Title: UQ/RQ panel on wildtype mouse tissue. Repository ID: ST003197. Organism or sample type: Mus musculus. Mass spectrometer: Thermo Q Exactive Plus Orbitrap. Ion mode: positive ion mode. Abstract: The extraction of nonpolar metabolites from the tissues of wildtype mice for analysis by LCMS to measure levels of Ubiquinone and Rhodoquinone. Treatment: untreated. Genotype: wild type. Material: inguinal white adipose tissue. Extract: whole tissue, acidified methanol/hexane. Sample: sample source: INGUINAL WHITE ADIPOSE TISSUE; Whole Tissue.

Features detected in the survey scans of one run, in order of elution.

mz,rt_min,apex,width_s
606.6,3.67,8.9e3,6
603.5,3.69,1.2e4,4
603.5,3.74,1.0e4,2
603.5,3.79,1.4e4,3
759.2,3.81,1.4e4,90
605.5,3.82,2.1e4,4
734.6,3.86,2.5e4,83
680.5,3.86,1.0e4,6
603.5,3.88,1.7e4,6
605.5,3.89,2.6e4,4
816.7,3.89,1.1e4,8
601.5,3.89,8.7e3,4
678.5,3.90,1.9e4,16
758.6,3.90,1.3e4,8
818.6,3.90,1.2e4,9
686.5,3.91,9.5e3,3
762.6,3.92,1.7e4,10
813.7,3.94,1.3e4,12
838.6,3.94,1.2e4,14
791.6,3.96,4.0e4,27
766.5,3.96,3.0e4,10
702.5,3.96,1.5e4,6
604.5,3.96,9.2e3,6
663.5,3.97,4.5e4,10
605.5,3.97,3.8e4,5
627.5,3.97,2.4e4,6
644.5,3.97,2.1e4,9
732.6,3.97,1.6e4,7
761.6,3.98,3.4e4,9
786.6,3.98,3.0e4,9
615.5,3.98,1.0e4,7
815.7,3.99,2.5e4,17
789.6,3.99,1.8e4,13
834.6,3.99,1.5e4,15
656.5,3.99,1.1e4,4
628.5,4.00,2.9e4,7
792.6,4.00,2.5e4,18
730.6,4.00,1.6e4,3
846.6,4.00,1.5e4,15
634.5,4.01,3.8e4,8
734.6,4.01,3.5e4,7
768.6,4.01,2.5e4,15
716.6,4.01,2.2e4,6
659.5,4.01,9.8e3,2
842.6,4.01,9.2e3,6
872.7,4.02,2.7e4,15
619.4,4.02,1.9e4,7
693.5,4.02,1.8e4,7
612.5,4.02,1.7e4,6
600.5,4.03,2.5e4,7
702.5,4.03,2.2e4,4
680.5,4.03,2.2e4,7
914.8,4.03,1.1e4,18
956.8,4.03,8.9e3,7
840.5,4.04,3.1e4,14
656.5,4.04,1.5e4,3
707.5,4.04,1.1e4,4
776.6,4.05,2.4e4,28
787.6,4.05,1.6e4,12
687.5,4.05,1.2e4,7
788.6,4.06,4.7e4,16
732.6,4.06,2.5e4,5
700.6,4.06,2.1e4,6
640.5,4.06,1.3e4,5
714.5,4.06,1.2e4,5
938.5,4.06,1.2e4,7
868.7,4.06,1.1e4,9
743.5,4.06,1.1e4,6
772.6,4.06,9.7e3,7
644.5,4.07,4.4e4,6
744.6,4.07,4.2e4,18
610.6,4.07,3.5e4,6
810.6,4.07,2.6e4,26
774.6,4.07,1.9e4,6
841.5,4.07,1.9e4,12
753.5,4.07,1.8e4,16
731.6,4.07,1.5e4,8
610.5,4.07,1.3e4,3
630.6,4.07,1.1e4,4
657.5,4.07,1.0e4,4
613.4,4.07,8.9e3,9
766.5,4.08,4.1e4,10
706.5,4.08,3.3e4,6
833.4,4.08,2.1e4,10
608.5,4.08,1.3e4,4
670.5,4.08,1.3e4,7
908.5,4.08,1.3e4,7
817.5,4.09,3.7e4,9
611.2,4.09,1.5e4,4
715.5,4.09,1.3e4,5
651.1,4.09,1.2e4,3
900.8,4.09,1.1e4,14
703.5,4.10,2.1e4,9
650.5,4.10,1.5e4,2
638.6,4.10,1.4e4,6
718.5,4.10,1.4e4,25
737.5,4.10,1.4e4,4
855.7,4.10,1.2e4,5
644.5,4.11,4.8e4,8
601.5,4.11,4.8e4,4
658.5,4.11,3.8e4,8
700.6,4.11,3.4e4,3
746.6,4.11,2.1e4,15
611.6,4.11,2.0e4,6
604.4,4.11,1.2e4,8
820.5,4.11,1.1e4,10
648.4,4.12,4.1e4,4
735.6,4.12,3.9e4,9
676.4,4.12,1.9e4,2
714.5,4.12,1.8e4,3
684.6,4.12,1.8e4,6
743.5,4.12,1.4e4,7
618.4,4.12,1.4e4,10
638.6,4.12,1.3e4,4
778.2,4.12,1.1e4,2
637.4,4.12,1.1e4,11
824.6,4.12,9.0e3,4
688.5,4.13,4.7e4,9
612.5,4.13,3.1e4,7
620.0,4.13,2.1e4,7
643.5,4.13,2.1e4,6
731.6,4.13,2.0e4,4
738.5,4.13,1.5e4,15
691.5,4.13,1.2e4,4
600.5,4.14,4.4e4,8
614.5,4.14,4.2e4,22
702.5,4.14,3.4e4,9
601.5,4.14,3.3e4,15
787.6,4.14,1.8e4,7
696.5,4.14,1.8e4,10
694.5,4.14,1.6e4,10
650.5,4.14,1.4e4,6
724.5,4.14,1.4e4,18
726.5,4.14,9.5e3,10
649.0,4.15,3.7e4,7
907.5,4.15,1.6e4,9
795.6,4.15,1.5e4,14
796.6,4.15,1.5e4,12
795.5,4.15,1.4e4,10
801.6,4.15,1.2e4,7
605.5,4.15,1.1e4,7
662.0,4.16,3.9e4,3
656.5,4.16,3.7e4,6
870.5,4.16,3.7e4,2
698.5,4.16,2.9e4,11
774.6,4.16,2.7e4,12
878.5,4.16,2.6e4,9
670.5,4.16,2.3e4,6
652.5,4.16,2.1e4,10
859.6,4.16,9.7e3,9
709.0,4.16,8.7e3,12
896.7,4.17,3.7e4,6
766.5,4.17,3.2e4,15
717.6,4.17,2.4e4,20
881.2,4.17,1.8e4,12
655.4,4.17,1.6e4,26
627.5,4.17,1.6e4,12
754.5,4.17,1.3e4,14
628.2,4.18,4.3e4,7
911.7,4.18,3.9e4,5
744.6,4.18,3.8e4,8
751.6,4.18,3.6e4,15
897.7,4.18,3.5e4,6
723.0,4.18,3.2e4,13
732.6,4.18,3.2e4,9
636.0,4.18,3.0e4,10
752.1,4.18,3.0e4,12
665.0,4.18,2.9e4,12
694.0,4.18,2.9e4,14
781.1,4.18,2.5e4,13
703.5,4.18,2.3e4,9
605.4,4.18,2.2e4,12
714.5,4.18,2.1e4,9
671.5,4.18,2.0e4,12
757.5,4.18,1.9e4,10
740.5,4.18,1.9e4,23
613.5,4.18,1.8e4,9
918.7,4.18,1.5e4,3
721.5,4.18,1.5e4,11
813.6,4.18,1.4e4,4
682.6,4.18,1.3e4,9
635.0,4.18,1.2e4,14
939.6,4.18,1.2e4,12
711.5,4.18,1.1e4,7
888.7,4.18,1.0e4,12
795.1,4.18,9.7e3,11
623.4,4.18,9.3e3,10
688.5,4.19,4.5e4,7
612.5,4.19,4.4e4,12
635.5,4.19,4.4e4,15
656.5,4.19,4.3e4,2
935.6,4.19,3.6e4,7
620.0,4.19,2.9e4,6
731.6,4.19,2.5e4,10
810.1,4.19,2.2e4,12
839.1,4.19,2.0e4,13
852.6,4.19,1.6e4,6
605.0,4.19,1.4e4,13
624.5,4.19,1.3e4,5
637.5,4.19,8.8e3,6
